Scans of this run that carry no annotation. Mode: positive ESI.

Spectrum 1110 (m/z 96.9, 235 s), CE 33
> 10 %: 96.9
≤ 10 %: 69.0

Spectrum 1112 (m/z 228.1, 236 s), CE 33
> 10 %: 211.0

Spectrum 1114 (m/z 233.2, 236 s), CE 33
> 10 %: 197.1; 198.0; 201.0; 214.1; 215.2; 216.2
≤ 10 %: 149.1; 159.2; 161.0; 168.2; 169.1; 171.1; 173.1; 174.1; 175.1; 181.3; 186.1; 187.0; 188.1; 189.0; 190.0; 191.0; 204.1; 205.1; 217.6

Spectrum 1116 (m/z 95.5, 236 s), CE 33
> 10 %: 94.9; 95.9

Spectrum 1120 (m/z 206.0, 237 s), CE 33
> 10 %: 188.9
≤ 10 %: 187.1

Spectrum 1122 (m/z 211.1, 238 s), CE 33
> 10 %: 149.0; 177.9; 193.1
≤ 10 %: 150.0; 151.2; 164.0; 175.2; 178.9; 192.1; 194.2

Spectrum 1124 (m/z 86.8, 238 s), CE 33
> 10 %: 86.8
≤ 10 %: 68.9

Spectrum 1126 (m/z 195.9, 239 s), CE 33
> 10 %: 150.0; 163.2; 163.9
≤ 10 %: 149.1

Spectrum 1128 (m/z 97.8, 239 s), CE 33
> 10 %: 98.0
≤ 10 %: 54.9; 69.0; 69.9

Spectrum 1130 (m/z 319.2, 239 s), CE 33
> 10 %: 226.2; 262.2; 272.2; 273.4; 276.3; 283.4; 286.2; 287.3; 288.4; 290.6; 291.4; 299.0; 300.2; 301.2; 302.3
≤ 10 %: 151.1; 168.1; 179.3; 188.9; 192.2; 197.5; 213.4; 222.2; 228.4; 244.4; 245.3; 259.1; 274.4; 275.0; 281.2; 282.2; 289.2; 292.4; 295.3; 304.8; 319.6

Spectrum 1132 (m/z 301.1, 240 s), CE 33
> 10 %: 133.0; 134.0
≤ 10 %: 131.9; 270.2; 271.3

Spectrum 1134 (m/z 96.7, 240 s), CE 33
> 10 %: 97.0
≤ 10 %: 68.9

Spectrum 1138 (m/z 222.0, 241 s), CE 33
> 10 %: 90.8; 117.9; 146.9; 153.1; 161.2; 163.2; 165.1; 175.1; 176.1; 176.9; 178.0; 179.0; 185.0; 189.0; 190.0; 191.1; 193.2; 194.2; 202.2; 203.1; 204.0; 205.1; 206.3; 207.0; 209.1
≤ 10 %: 120.9; 135.1; 149.0; 151.1; 162.2; 170.9; 172.0; 179.9; 185.9; 195.2; 208.0

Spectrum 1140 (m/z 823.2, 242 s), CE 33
> 10 %: 506.3; 537.8; 538.4; 627.4; 628.4; 643.4; 659.3; 660.4; 698.4; 699.7; 700.3; 790.7; 804.8; 805.5
≤ 10 %: 536.3; 661.5; 666.5; 772.4; 773.3; 789.6; 791.6; 803.7; 806.7

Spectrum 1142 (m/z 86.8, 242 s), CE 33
> 10 %: 86.8
≤ 10 %: 55.0; 57.0; 69.0

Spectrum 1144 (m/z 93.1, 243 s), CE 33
> 10 %: 92.9
≤ 10 %: 60.9; 63.9

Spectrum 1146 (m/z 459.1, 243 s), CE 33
> 10 %: 135.0; 175.2; 193.1; 211.1; 423.2
≤ 10 %: 441.2

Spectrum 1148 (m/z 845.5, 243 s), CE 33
> 10 %: 690.4; 722.5; 813.5; 814.5
≤ 10 %: 650.4; 691.5; 723.5; 827.6

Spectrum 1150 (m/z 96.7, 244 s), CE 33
> 10 %: 95.9; 96.9

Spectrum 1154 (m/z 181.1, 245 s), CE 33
> 10 %: 132.9; 133.9; 135.0; 163.0
≤ 10 %: 131.9; 149.0; 161.9

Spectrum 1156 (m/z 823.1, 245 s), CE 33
> 10 %: 538.3; 627.4; 628.4; 641.5; 659.3; 660.4; 661.3; 682.3; 791.5; 803.5; 804.5; 805.4
≤ 10 %: 506.3; 583.5; 629.5; 642.5; 643.4; 658.7; 700.4; 772.6; 773.5; 789.4; 790.5

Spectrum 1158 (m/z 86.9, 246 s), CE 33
> 10 %: 85.9; 86.9

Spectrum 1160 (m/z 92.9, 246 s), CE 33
> 10 %: 93.0
≤ 10 %: 74.0

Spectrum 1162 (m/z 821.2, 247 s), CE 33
> 10 %: 627.4; 641.4; 659.4; 803.5
≤ 10 %: 303.3; 583.5; 789.3

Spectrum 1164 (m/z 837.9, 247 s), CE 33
> 10 %: 627.7; 642.4; 643.3; 644.5; 657.6; 674.6; 675.5; 676.4; 677.4; 682.4; 694.2; 713.5; 714.4; 715.5; 741.3; 747.1; 749.6; 755.0; 760.5; 761.5; 773.3; 786.1; 791.4; 792.3; 793.5; 801.1; 803.7; 804.6; 805.5; 806.6; 811.5; 818.5; 819.6; 820.4; 821.4; 829.4

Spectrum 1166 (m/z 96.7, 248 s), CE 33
> 10 %: 96.9
≤ 10 %: 68.9

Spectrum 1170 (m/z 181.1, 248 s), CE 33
> 10 %: 133.0; 134.0; 163.1
≤ 10 %: 135.1

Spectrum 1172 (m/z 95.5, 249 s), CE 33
> 10 %: 94.9

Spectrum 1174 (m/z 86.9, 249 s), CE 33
> 10 %: 85.9; 86.8

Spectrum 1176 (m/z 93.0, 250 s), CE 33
> 10 %: 92.9
≤ 10 %: 61.0

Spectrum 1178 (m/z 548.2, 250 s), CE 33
> 10 %: 531.2

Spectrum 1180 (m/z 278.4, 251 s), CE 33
> 10 %: 90.9; 104.9; 117.0; 191.1; 233.2; 234.2
≤ 10 %: 155.0

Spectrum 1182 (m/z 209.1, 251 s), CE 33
> 10 %: 108.9; 135.1; 152.9; 191.1
≤ 10 %: 122.9; 163.1; 173.0

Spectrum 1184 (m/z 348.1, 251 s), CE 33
> 10 %: 313.1; 330.9
≤ 10 %: 209.1

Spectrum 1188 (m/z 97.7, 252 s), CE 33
> 10 %: 97.9
≤ 10 %: 55.0; 68.9; 69.9

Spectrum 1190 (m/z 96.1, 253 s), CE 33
> 10 %: 94.9; 95.9

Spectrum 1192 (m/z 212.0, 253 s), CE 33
> 10 %: 195.0

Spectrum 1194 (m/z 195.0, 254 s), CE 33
> 10 %: 134.0; 135.0
≤ 10 %: 133.0

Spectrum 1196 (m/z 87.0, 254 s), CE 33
> 10 %: 85.8; 86.9

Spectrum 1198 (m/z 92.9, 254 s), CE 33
> 10 %: 92.8
≤ 10 %: 60.1; 60.7; 74.1

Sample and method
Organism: Nicotiana tabacum
Strain: White Burley
Material: leaf
Method: LC-MS positive ion mode, Thermo LTQ
Data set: M-CMV infected Nicotiana tabacum
